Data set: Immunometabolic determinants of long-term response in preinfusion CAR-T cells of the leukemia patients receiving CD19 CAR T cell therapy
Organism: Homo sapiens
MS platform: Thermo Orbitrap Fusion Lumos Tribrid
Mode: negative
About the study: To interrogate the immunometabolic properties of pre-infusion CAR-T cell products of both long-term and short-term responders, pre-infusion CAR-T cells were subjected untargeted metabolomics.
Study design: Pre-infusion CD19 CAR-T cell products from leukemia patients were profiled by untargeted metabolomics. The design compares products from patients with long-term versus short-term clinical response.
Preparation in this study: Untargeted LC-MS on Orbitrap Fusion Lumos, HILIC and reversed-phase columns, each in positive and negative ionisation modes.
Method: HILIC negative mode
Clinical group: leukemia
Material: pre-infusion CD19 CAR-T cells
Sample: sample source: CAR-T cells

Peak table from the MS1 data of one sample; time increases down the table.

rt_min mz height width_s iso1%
4.76 98.025 2.9e5 12 -
4.78 313.931 9.9e4 19 -
4.78 272.883 7.0e4 18 -
4.78 278.000 4.8e4 21 -
4.80 165.075 6.8e4 17 -
4.81 202.058 6.3e4 6 -
4.81 436.284 2.8e4 7 -
4.81 500.278 2.8e4 13 -
4.82 235.953 2.0e5 23 -
4.86 112.999 2.9e5 10 -
4.86 582.378 6.8e4 3 26
4.89 480.310 6.2e4 13 -
4.90 554.346 1.0e5 3 31
4.91 202.049 4.7e4 8 -
4.94 245.093 2.4e5 6 15
4.95 201.686 5.8e4 16 -
4.97 398.124 5.6e4 26 -
5.00 302.055 6.0e4 30 -
5.01 202.060 1.2e5 7 -
5.01 193.070 6.7e4 17 -
5.02 202.046 3.6e4 3 -
5.04 202.090 2.8e5 17 -
5.04 258.921 4.8e4 18 -
5.05 310.902 1.2e5 12 -
5.05 202.475 5.0e4 4 -
5.05 245.895 3.9e4 10 -
5.05 288.899 3.7e4 11 -
5.05 338.964 2.9e4 10 -
5.06 115.040 2.9e5 87 -
5.06 336.899 1.1e5 33 -
5.06 300.968 7.5e4 12 -
5.06 197.994 3.0e4 11 -
5.06 334.938 8.1e4 11 -
5.06 234.921 7.5e4 12 -
5.06 258.958 4.2e4 11 -
5.06 178.984 3.4e4 16 -
5.07 276.932 5.5e4 17 -
5.08 146.966 2.6e5 12 -
5.08 243.899 9.3e4 10 -
5.08 201.026 5.4e4 28 -
5.08 370.869 5.2e4 11 -
5.08 201.848 4.6e4 9 -
5.09 197.853 2.4e5 10 -
5.09 195.855 1.8e5 10 -
5.09 199.850 1.2e5 10 -
5.09 314.928 8.5e4 12 -
5.09 221.031 6.2e4 17 -
5.09 293.891 5.0e4 11 -
5.09 316.982 4.4e4 11 -
5.09 294.888 3.2e4 10 -
5.10 196.995 3.2e5 15 -
5.10 292.891 2.2e5 11 -
5.10 154.947 1.8e5 15 -
5.10 233.924 1.1e5 12 -
5.10 292.946 8.6e4 11 -
5.10 173.957 8.3e4 12 -
5.10 254.961 6.6e4 11 -
5.10 174.955 5.2e4 12 -
5.10 257.960 4.9e4 12 -
5.10 280.997 4.4e4 13 -
5.10 374.895 4.1e4 9 -
5.10 198.991 3.1e4 14 -
5.10 270.926 2.9e4 11 -
5.11 166.132 1.5e5 6 -
5.11 202.060 1.2e5 8 -
5.11 214.880 9.6e4 5 -
5.11 166.018 4.8e4 6 -
5.11 231.087 3.3e4 44 -
5.11 86.000 2.9e4 69 -
5.12 194.906 2.7e5 8 -
5.12 187.861 2.2e5 4 -
5.12 189.858 1.3e5 3 -
5.12 232.975 7.8e4 14 -
5.12 216.880 7.7e4 2 -
5.12 236.953 6.4e4 13 -
5.12 218.876 5.4e4 3 -
5.12 225.927 4.5e4 11 -
5.12 188.861 3.2e4 4 -
5.13 213.880 2.6e5 3 -
5.13 315.833 2.2e5 2 -
5.13 174.828 1.7e5 5 -
5.13 317.830 1.4e5 2 -
5.13 177.903 1.2e5 3 -
5.13 215.877 1.1e5 2 -
5.13 202.055 5.8e4 4 -
5.13 176.826 4.4e4 6 -
5.13 125.900 2.8e4 32 -
5.14 219.845 3.0e5 5 -
5.14 261.892 2.7e5 4 -
5.14 263.889 1.9e5 4 -
5.14 221.842 1.8e5 5 -
5.14 119.947 1.4e5 3 -
5.14 253.827 1.4e5 5 -
5.14 91.030 1.2e5 27 -
5.14 297.869 9.3e4 4 -
5.14 191.858 9.1e4 4 -
5.14 299.866 9.0e4 4 -
5.14 232.854 8.8e4 2 -
5.14 261.813 7.4e4 5 -
5.14 234.851 6.8e4 2 -
5.14 196.877 6.5e4 2 -
5.14 121.944 5.8e4 3 -
5.14 169.834 5.5e4 7 -
5.14 330.919 5.2e4 3 -
5.14 167.837 5.0e4 5 -
5.14 192.959 4.6e4 4 -
5.14 201.682 4.6e4 3 -
5.14 198.908 4.5e4 3 -
5.14 238.913 4.5e4 6 -
5.14 265.886 3.4e4 4 -
5.14 202.471 3.1e4 4 -
5.15 198.955 1.6e5 3 -
5.15 256.822 1.5e5 4 -
5.15 258.819 1.5e5 4 -
5.15 209.949 1.3e5 3 -
5.15 171.889 9.5e4 3 -
5.15 252.942 9.2e4 3 -
5.15 260.071 9.1e4 11 -
5.15 276.978 8.9e4 3 -
5.15 159.845 8.3e4 5 -
5.15 184.938 7.4e4 14 -
5.15 173.886 7.0e4 2 -
5.15 193.854 4.6e4 3 -
5.15 176.961 4.4e4 6 -
5.15 213.017 4.2e4 7 -
5.15 260.816 3.9e4 5 -
5.15 152.884 3.8e4 2 -
5.15 222.991 3.8e4 3 -
5.15 278.975 3.7e4 2 -
5.15 173.968 3.6e4 4 -
5.15 292.061 3.3e4 15 -
5.15 186.934 3.2e4 14 -
5.15 156.866 3.0e4 4 -
5.15 275.036 2.4e5 4 -
5.15 155.866 2.3e5 4 -
5.15 202.061 1.9e5 4 -
5.15 371.104 1.6e5 4 16
5.15 191.020 1.5e5 4 -
5.15 174.964 1.4e5 5 -
5.15 161.842 1.1e5 5 -
5.15 172.842 1.1e5 3 -
5.15 157.037 1.1e5 4 -
5.15 189.862 1.0e5 3 -
5.15 174.840 1.0e5 3 -
5.15 182.930 9.8e4 3 -
5.15 168.914 9.2e4 4 -
5.15 277.033 8.4e4 4 -
5.15 195.045 7.3e4 4 -
5.15 170.911 7.0e4 4 -
5.15 398.104 6.8e4 3 -
5.15 96.922 6.3e4 4 -
5.15 245.103 6.1e4 31 -
5.15 342.078 5.6e4 3 -
5.15 110.899 5.4e4 4 -
5.15 215.861 5.2e4 4 -
5.15 165.837 5.0e4 4 -
5.15 217.858 5.0e4 3 -
5.15 321.065 4.9e4 3 -
5.15 151.026 4.6e4 3 -
5.15 469.141 4.4e4 3 -
5.15 300.067 4.1e4 5 -
5.15 442.142 4.0e4 3 -
5.15 265.038 4.0e4 2 -
5.15 184.927 3.7e4 3 -
5.15 335.080 3.7e4 4 -
5.15 154.869 3.7e4 4 -
5.15 266.924 3.7e4 3 -
5.15 176.837 3.5e4 4 -
5.15 242.880 3.4e4 3 -
5.15 244.877 3.3e4 3 -
5.15 328.062 3.2e4 2 -
5.15 540.179 3.2e4 2 -
5.15 170.082 3.1e4 7 -
5.15 150.042 3.0e4 6 -
5.15 129.994 2.9e4 3 -
5.15 157.908 2.9e4 5 -
5.15 400.102 2.9e4 2 -
5.16 166.836 2.4e5 4 -
5.16 144.870 2.3e5 4 -
5.16 146.867 2.1e5 4 -
5.16 201.803 1.9e5 3 -
5.16 108.902 8.7e4 4 -
5.16 168.832 7.9e4 5 -
5.16 148.864 7.4e4 4 -
5.16 193.815 7.1e4 3 -
5.16 132.868 7.0e4 7 -
5.16 219.855 6.6e4 4 -
5.16 221.852 5.3e4 5 -
5.16 134.865 4.1e4 8 -
5.16 155.911 3.9e4 4 -
5.16 157.863 3.7e4 3 -
5.17 128.999 3.0e4 3 -
5.18 116.004 2.9e4 3 -
5.19 286.912 2.0e5 5 -
5.19 364.889 5.7e4 5 -
5.19 287.911 3.1e4 3 -
5.19 328.959 3.0e4 7 -
5.22 312.908 4.7e4 12 26
5.26 276.932 6.2e4 9 -
5.26 258.921 5.7e4 10 -
5.26 332.916 3.2e4 10 -
5.27 330.919 8.4e4 10 -
5.34 202.061 6.9e4 7 -
5.35 116.010 1.0e5 24 -
5.37 166.132 1.9e5 8 9
5.37 177.860 2.9e4 33 -
5.38 158.847 6.7e4 24 -
5.39 202.090 2.0e5 10 -
5.39 166.836 4.0e4 7 -
5.39 75.010 3.0e4 9 -
5.39 75.011 3.0e4 7 -
5.42 130.996 1.4e5 7 -
5.42 223.029 1.1e5 5 -
5.42 225.026 9.2e4 5 -
5.42 135.031 7.5e4 11 -
5.42 180.860 3.8e4 36 -
5.42 227.023 3.4e4 5 -
5.43 128.999 2.1e5 7 -
5.46 91.030 9.4e4 7 -
5.50 94.981 2.5e5 37 -
5.50 131.035 2.4e5 15 -
5.50 136.991 8.2e4 16 -
5.50 199.036 6.5e4 34 -
5.50 197.013 3.9e4 13 -
5.50 134.036 3.3e4 21 -
5.52 119.035 3.2e5 5 -
5.52 133.052 7.5e4 15 -
5.52 157.026 4.3e4 40 -
5.53 152.117 5.4e4 28 -
5.53 75.010 3.8e4 17 -
5.54 108.920 4.7e4 15 -
5.54 155.010 3.7e4 64 -
5.54 75.010 3.7e4 7 -
5.54 88.006 3.1e4 7 -
5.54 89.027 3.0e4 5 -
5.55 142.973 2.1e5 29 -
5.55 140.976 2.1e5 29 -
5.55 87.973 1.9e5 15 -
5.55 195.976 1.1e5 13 -
5.55 193.979 8.9e4 13 -
5.55 91.030 8.7e4 7 -
5.55 123.949 8.1e4 15 -
5.55 125.946 8.0e4 30 -
5.55 144.970 7.6e4 29 -
5.55 122.048 5.4e4 15 -
5.55 197.974 5.2e4 13 -
5.55 74.940 4.1e4 30 -
5.55 202.475 3.1e4 6 -
5.56 70.946 3.0e5 30 -
5.56 72.943 2.4e5 30 -
5.56 89.970 1.2e5 15 -
5.56 106.923 4.1e4 15 -
5.56 102.028 3.4e4 19 -
5.56 174.046 3.0e4 7 -
5.57 202.064 1.4e5 5 -
5.57 88.067 5.7e4 16 -
5.57 170.046 3.8e4 58 -
5.58 77.055 1.1e5 15 -
5.58 156.030 6.8e4 31 -
5.58 144.030 4.4e4 40 -
5.58 288.778 3.2e4 11 -
5.58 127.944 2.8e4 15 -
5.59 104.010 4.6e4 10 -
5.60 131.035 3.0e5 11 6
5.60 120.060 1.3e5 19 -
5.60 105.019 1.2e5 15 -
5.60 142.051 8.3e4 32 -
5.60 94.991 8.2e4 12 -
5.60 106.078 6.7e4 19 -
5.60 144.992 4.1e4 64 -
5.60 96.988 3.8e4 12 -
5.60 132.030 2.8e4 18 -
5.61 150.067 6.2e4 19 -
5.61 94.995 4.5e4 39 -
5.61 159.030 4.3e4 37 -
5.61 162.982 4.2e4 19 -
5.63 130.957 1.1e5 48 -
5.64 103.004 1.9e5 10 -
5.64 74.025 5.0e4 68 -
5.65 173.082 9.3e4 19 -
5.66 150.042 8.7e4 7 -
5.67 267.073 2.5e5 3 -
5.67 160.936 6.9e4 6 -
5.68 96.970 2.2e5 5 -
5.68 201.803 1.8e5 5 -
5.68 78.959 1.3e5 4 -
5.68 91.030 1.1e5 6 -
5.68 110.899 1.0e5 6 -
5.68 173.046 7.6e4 11 -
5.68 144.870 5.0e4 5 -
5.68 132.946 4.6e4 4 -
5.68 132.900 1.9e5 5 -
5.68 108.902 1.4e5 6 -
5.68 174.840 1.1e5 4 -
5.68 164.839 8.4e4 4 -
5.68 154.869 6.1e4 5 -
5.68 202.054 5.7e4 8 -
5.68 147.030 5.5e4 14 -
5.68 146.867 5.4e4 5 -
5.68 215.861 5.1e4 4 -
5.68 161.842 4.4e4 5 -
5.68 231.087 4.1e4 8 -
5.68 245.103 4.0e4 9 -
5.68 166.836 3.8e4 5 -
5.68 138.890 3.2e4 5 -
5.68 363.070 3.0e4 4 -
5.68 186.934 2.9e4 3 -
5.68 366.886 2.9e4 7 -
5.69 239.905 2.7e5 5 12
5.69 345.059 2.6e5 4 13
5.69 275.036 2.5e5 4 -
5.69 191.020 2.5e5 5 -
5.69 202.089 2.3e5 8 -
5.69 293.176 1.5e5 9 21
5.69 159.066 1.5e5 25 9
5.69 172.842 1.2e5 4 -
5.69 195.045 1.1e5 6 -
5.69 215.092 1.1e5 4 -
5.69 137.941 9.9e4 22 -
5.69 268.801 9.7e4 3 -
5.69 277.033 9.4e4 4 -
5.69 152.884 9.2e4 4 -
5.69 175.001 8.9e4 29 -
5.69 398.104 8.0e4 4 -
5.69 321.065 7.5e4 4 -
5.69 442.142 7.1e4 4 -
5.69 193.816 7.0e4 4 -
5.69 170.833 6.9e4 4 -
5.69 157.863 6.7e4 5 -
5.69 220.971 6.6e4 4 -
5.69 276.978 6.5e4 3 -
5.69 201.685 6.2e4 5 -
5.69 242.176 6.1e4 7 -
5.69 210.842 6.0e4 3 -
5.69 335.080 5.8e4 3 -
5.69 270.798 5.8e4 2 -
5.69 217.858 5.7e4 4 -
5.69 236.953 5.6e4 3 -
5.69 132.954 5.5e4 20 -
5.69 299.866 5.5e4 5 -
5.69 284.775 5.5e4 2 -
5.69 208.845 5.2e4 3 -
5.69 236.105 5.1e4 29 -
5.69 295.085 5.1e4 4 -
5.69 300.067 5.0e4 4 -
5.69 171.041 5.0e4 6 -
5.69 156.866 4.7e4 5 -
5.69 219.855 4.6e4 5 -
5.69 342.078 4.5e4 4 -
5.69 265.037 4.5e4 2 -
5.69 297.869 4.4e4 5 -
5.69 266.804 4.4e4 2 -
5.69 242.896 4.4e4 3 -
5.69 170.082 4.3e4 5 -
5.69 221.155 4.3e4 29 -
5.69 202.473 4.2e4 2 62
5.69 286.772 4.2e4 2 -
5.69 221.852 3.9e4 5 -
5.69 363.112 3.9e4 3 -
5.69 217.108 3.6e4 8 -
5.69 151.874 3.3e4 4 -
5.69 400.101 3.2e4 4 -
5.69 202.045 3.2e4 6 -
5.69 257.103 3.1e4 5 -
5.69 195.114 3.1e4 3 -
5.69 242.880 3.0e4 4 -
5.69 281.069 2.9e4 5 -
5.69 301.051 2.9e4 6 -
5.69 122.976 2.8e4 9 -
5.69 100.040 2.8e4 44 -
5.70 135.945 2.6e5 21 -
5.70 116.010 2.2e5 5 -
5.70 371.105 2.1e5 4 16
5.70 96.922 1.4e5 5 -
5.70 261.892 1.3e5 6 -
5.70 256.822 8.5e4 6 -
5.70 150.887 8.4e4 4 -
5.70 263.889 7.9e4 6 -
5.70 258.819 7.5e4 6 -
5.70 184.938 6.3e4 4 -
5.70 267.054 5.9e4 4 -
5.70 129.994 5.4e4 3 -
5.70 261.813 5.1e4 5 -
5.70 469.141 4.9e4 4 -
5.70 226.021 4.2e4 3 -
5.70 328.062 4.0e4 4 -
5.70 224.024 4.0e4 3 -
5.70 131.992 3.8e4 4 -
5.70 238.913 3.6e4 5 -
5.70 154.881 3.5e4 3 -
5.70 540.179 3.5e4 5 -
5.70 176.837 3.2e4 5 -
5.70 212.839 3.1e4 2 -
5.70 260.071 3.0e4 5 -
5.70 201.352 3.0e4 6 -
5.70 182.930 2.9e4 4 -
5.70 260.816 2.9e4 5 -
5.71 253.827 6.9e4 5 -
5.71 246.913 2.8e4 16 -
5.72 232.854 3.2e4 6 -
